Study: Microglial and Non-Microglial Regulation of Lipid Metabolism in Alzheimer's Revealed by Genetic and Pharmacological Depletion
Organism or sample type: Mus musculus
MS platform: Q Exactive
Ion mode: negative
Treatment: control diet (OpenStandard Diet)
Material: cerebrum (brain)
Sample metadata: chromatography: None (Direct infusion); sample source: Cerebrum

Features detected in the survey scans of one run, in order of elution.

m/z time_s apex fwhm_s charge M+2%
759.534 186 6.3e3 4 - -
558.333 186 6.3e3 7 - -
570.617 186 5.8e3 4 - -
737.492 186 2.2e4 12 2 -
660.446 186 2.2e4 3 - -
600.510 186 2.0e4 11 - -
904.615 186 2.0e4 12 - -
772.525 186 1.9e4 9 - -
688.480 186 1.9e4 12 - -
793.435 186 1.8e4 9 - -
722.451 186 1.8e4 4 - -
844.560 186 1.8e4 3 - -
761.491 186 1.6e4 3 - -
934.940 186 1.6e4 9 - -
800.930 186 1.5e4 7 - -
836.941 186 1.4e4 16 - -
809.515 186 1.4e4 11 - -
765.565 186 1.3e4 10 - -
710.948 186 1.3e4 10 - -
735.977 186 1.2e4 19 - -
892.530 186 1.2e4 4 1 -
656.443 186 1.0e4 20 - -
831.534 186 1.0e4 12 - -
964.865 186 1.0e4 11 - -
742.441 186 1.0e4 5 - -
586.494 186 1.0e4 13 - -
803.560 186 9.5e3 19 - -
721.500 186 9.0e3 12 - -
561.377 186 8.0e3 4 - -
845.644 186 7.8e3 8 - -
807.534 186 7.4e3 5 - -
712.438 186 7.2e3 9 - -
786.390 186 7.0e3 4 - -
737.591 186 6.3e3 4 - -
749.993 187 1.9e4 6 2 -
996.971 187 1.8e4 4 - -
948.858 187 1.7e4 12 - -
681.471 187 1.6e4 6 - -
767.935 187 1.6e4 3 - -
728.558 187 1.6e4 13 - -
772.483 187 1.4e4 4 - -
747.476 187 1.4e4 12 - -
724.985 187 1.3e4 16 2 -
577.453 187 1.2e4 14 - -
650.401 187 1.2e4 12 - -
795.441 187 1.2e4 16 - -
826.513 187 1.2e4 11 - -
944.801 187 1.2e4 6 - -
574.313 187 1.1e4 6 - -
730.545 187 1.1e4 6 - -
770.504 187 1.0e4 4 - -
860.635 187 1.0e4 13 - -
975.421 187 9.3e3 13 - -
954.838 187 8.9e3 12 - -
810.436 187 8.5e3 7 - -
603.320 187 8.3e3 6 - -
902.950 187 8.3e3 8 - -
784.985 187 7.8e3 4 - -
909.869 187 7.0e3 4 - -
796.985 187 6.8e3 6 - -
863.561 188 2.2e4 2 - -
809.550 188 1.8e4 7 - -
792.542 188 1.8e4 13 - -
643.552 188 1.8e4 11 - -
608.283 188 1.8e4 11 - -
823.579 188 1.6e4 6 - -
736.390 188 1.5e4 11 - -
747.977 188 1.5e4 9 - -
817.576 188 1.4e4 12 - -
571.310 188 1.3e4 8 - -
818.529 188 1.3e4 2 - -
725.993 188 1.1e4 12 - -
909.926 188 1.1e4 2 - -
759.432 188 1.1e4 7 - -
788.522 188 1.0e4 14 - -
581.512 188 9.7e3 10 - -
911.555 188 9.5e3 5 - -
601.514 188 9.3e3 5 - -
828.512 188 8.9e3 5 - -
823.530 188 8.7e3 8 - -
827.454 188 8.2e3 14 - -
607.359 188 8.1e3 6 - -
706.938 188 8.1e3 2 - -
851.557 188 7.9e3 5 - -
771.529 189 6.8e3 8 - -
957.786 190 7.2e3 5 - -
600.943 190 6.5e3 3 - -
778.556 192 2.1e4 5 - -
862.605 192 1.8e4 4 1 -
736.985 192 1.6e4 3 - -
834.618 192 1.3e4 5 1 -
566.951 192 1.1e4 4 - -
721.519 192 8.9e3 22 - -
734.939 192 7.5e3 8 - -
834.484 192 7.3e3 3 - -
701.529 192 7.0e3 7 - -
782.494 192 6.6e3 17 - -
970.840 192 6.2e3 6 - -
559.470 192 5.8e3 6 - -
855.498 192 5.7e3 14 - -
560.452 193 2.3e4 6 - -
708.934 193 2.3e4 3 - -
667.941 193 2.1e4 3 - -
991.913 193 2.0e4 5 - -
822.575 193 1.9e4 6 - -
764.521 193 1.7e4 7 - -
812.540 193 1.7e4 4 - -
674.940 193 1.6e4 3 - -
761.491 193 1.5e4 5 2 -
770.525 193 1.5e4 5 - -
722.511 193 1.5e4 15 1 -
942.421 193 1.3e4 18 1 -
773.993 193 1.3e4 3 - -
661.544 193 1.3e4 5 - -
594.960 193 1.2e4 10 - -
776.557 193 1.2e4 6 1 -
629.372 193 1.1e4 6 - -
699.493 193 1.1e4 6 - -
694.953 193 1.1e4 5 - -
574.955 193 1.0e4 21 - -
580.646 193 9.9e3 3 - -
727.001 193 9.7e3 5 2 -
642.447 193 9.7e3 5 - -
725.490 193 9.3e3 3 - -
806.930 193 8.7e3 3 - -
861.942 193 8.0e3 6 - -
744.950 193 7.8e3 7 - -
733.933 193 7.6e3 6 - -
570.617 193 7.4e3 4 - -
741.380 193 7.3e3 3 - -
933.919 193 7.3e3 7 - -
821.544 193 7.1e3 6 - -
998.867 193 7.1e3 5 - -
776.879 193 6.6e3 9 - -
952.946 193 6.3e3 9 - -
737.590 193 6.2e3 5 - -
559.273 193 5.8e3 5 - -
628.909 193 5.6e3 9 - -
676.440 193 1.7e4 4 - -
853.843 193 1.4e4 17 - -
736.438 193 1.3e4 17 - -
809.429 193 1.2e4 4 - -
910.935 193 1.2e4 5 - -
620.416 193 1.2e4 6 - -
640.946 193 1.1e4 6 - -
588.678 193 1.0e4 8 - -
822.525 193 9.6e3 4 - -
601.950 193 9.1e3 3 - -
820.560 193 8.3e3 7 - -
603.320 193 7.1e3 7 - -
942.865 193 6.8e3 4 - -
562.585 193 6.4e3 4 - -
835.564 193 5.5e3 5 - -
592.404 194 2.2e4 4 - -
806.543 194 1.3e4 3 - -
844.640 194 1.2e4 5 - -
727.545 194 1.1e4 7 - -
678.905 194 8.3e3 11 - -
925.426 194 7.1e3 6 - -
567.460 194 6.6e3 13 - -
771.391 194 5.1e3 11 - -
993.924 197 5.2e3 9 - -
759.534 197 3.9e3 3 - -
909.868 198 7.5e3 6 - -
559.273 198 4.3e3 4 - -
766.394 198 4.1e3 3 - -
859.426 198 1.3e4 5 - -
819.488 198 6.4e3 5 - -
578.912 198 5.9e3 5 - -
588.006 198 5.1e3 6 - -
925.426 199 6.5e3 6 - -
744.460 199 4.1e3 8 - -
919.834 200 7.2e3 5 - -
727.001 200 6.4e3 4 - -
725.490 200 6.3e3 10 - -
595.492 200 5.9e3 3 - -
911.556 200 5.6e3 5 - -
860.635 200 5.5e3 5 - -
900.924 200 5.3e3 5 - -
615.375 200 4.4e3 8 - -
876.873 201 6.8e3 7 - -
998.867 201 6.3e3 5 - -
810.436 201 6.1e3 6 - -
618.446 201 5.2e3 6 - -
893.534 201 4.9e3 6 - -
754.572 201 4.3e3 5 - -
658.937 201 6.9e3 5 - -
833.927 201 6.3e3 13 - -
838.538 201 5.9e3 9 - -
781.518 201 4.3e3 6 - -
994.939 201 4.2e3 3 - -
807.532 203 6.0e3 8 - -
861.942 203 5.4e3 5 - -
975.420 203 7.5e3 6 - -
827.454 203 6.9e3 6 - -
761.513 204 2.3e4 2 - -
739.378 204 2.1e4 2 - -
857.465 204 2.0e4 2 - -
749.992 204 1.9e4 2 - -
904.945 204 1.9e4 3 - -
